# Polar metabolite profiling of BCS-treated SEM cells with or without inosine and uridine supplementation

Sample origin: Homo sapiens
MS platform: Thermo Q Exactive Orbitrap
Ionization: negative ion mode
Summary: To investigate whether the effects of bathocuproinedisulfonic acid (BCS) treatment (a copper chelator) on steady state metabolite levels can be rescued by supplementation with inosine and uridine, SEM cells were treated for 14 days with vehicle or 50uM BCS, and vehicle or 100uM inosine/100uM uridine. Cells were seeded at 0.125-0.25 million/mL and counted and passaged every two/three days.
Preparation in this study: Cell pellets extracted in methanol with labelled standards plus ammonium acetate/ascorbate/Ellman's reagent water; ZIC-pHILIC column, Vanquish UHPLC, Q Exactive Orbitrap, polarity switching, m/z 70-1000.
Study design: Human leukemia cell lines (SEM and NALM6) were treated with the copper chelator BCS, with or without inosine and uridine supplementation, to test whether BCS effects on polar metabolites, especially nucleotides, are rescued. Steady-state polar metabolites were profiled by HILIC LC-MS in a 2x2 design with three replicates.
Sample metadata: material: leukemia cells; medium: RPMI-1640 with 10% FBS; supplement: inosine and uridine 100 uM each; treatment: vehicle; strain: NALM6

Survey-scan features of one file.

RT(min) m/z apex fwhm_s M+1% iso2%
7.75 175.043 5.9e5 15 - -
7.75 331.047 4.6e5 28 - -
7.75 451.090 4.3e5 9 - -
7.75 423.058 4.2e5 15 - -
7.75 193.036 3.6e5 20 - -
7.75 163.062 2.9e5 16 - -
7.75 223.000 2.9e5 9 - -
7.77 228.010 7.4e5 23 - -
7.77 144.971 5.9e5 9 - -
7.77 291.072 3.3e5 21 - -
7.77 367.070 2.7e5 12 - -
7.77 438.093 2.3e5 8 - -
7.77 377.053 2.1e5 15 - -
7.79 348.062 1.4e6 18 - -
7.79 131.000 1.9e5 15 - -
7.79 257.988 1.8e5 12 - -
7.79 421.079 1.5e5 12 - -
7.79 159.031 1.2e5 14 - -
7.81 383.063 1.6e6 21 - -
7.81 432.024 8.1e5 14 - -
7.81 439.090 6.7e5 13 - -
7.81 380.064 3.4e5 15 - -
7.81 242.176 3.0e5 24 - -
7.81 441.089 2.4e5 12 - -
7.81 308.051 2.3e5 14 - -
7.81 259.977 2.2e5 16 - -
7.81 350.975 2.2e5 17 - -
7.81 260.992 2.1e5 18 - -
7.81 154.982 2.0e5 15 - -
7.81 191.012 2.0e5 10 - -
7.83 402.013 8.3e5 12 - -
7.83 381.084 4.9e5 20 - -
7.83 576.031 4.4e5 17 - -
7.83 448.019 3.2e5 8 - -
7.83 469.100 1.8e5 10 - -
7.84 698.081 8.0e5 18 - -
7.84 291.969 3.7e5 10 - -
7.84 318.096 3.0e5 17 - -
7.84 495.079 2.9e5 17 - -
7.84 124.000 2.5e5 18 - -
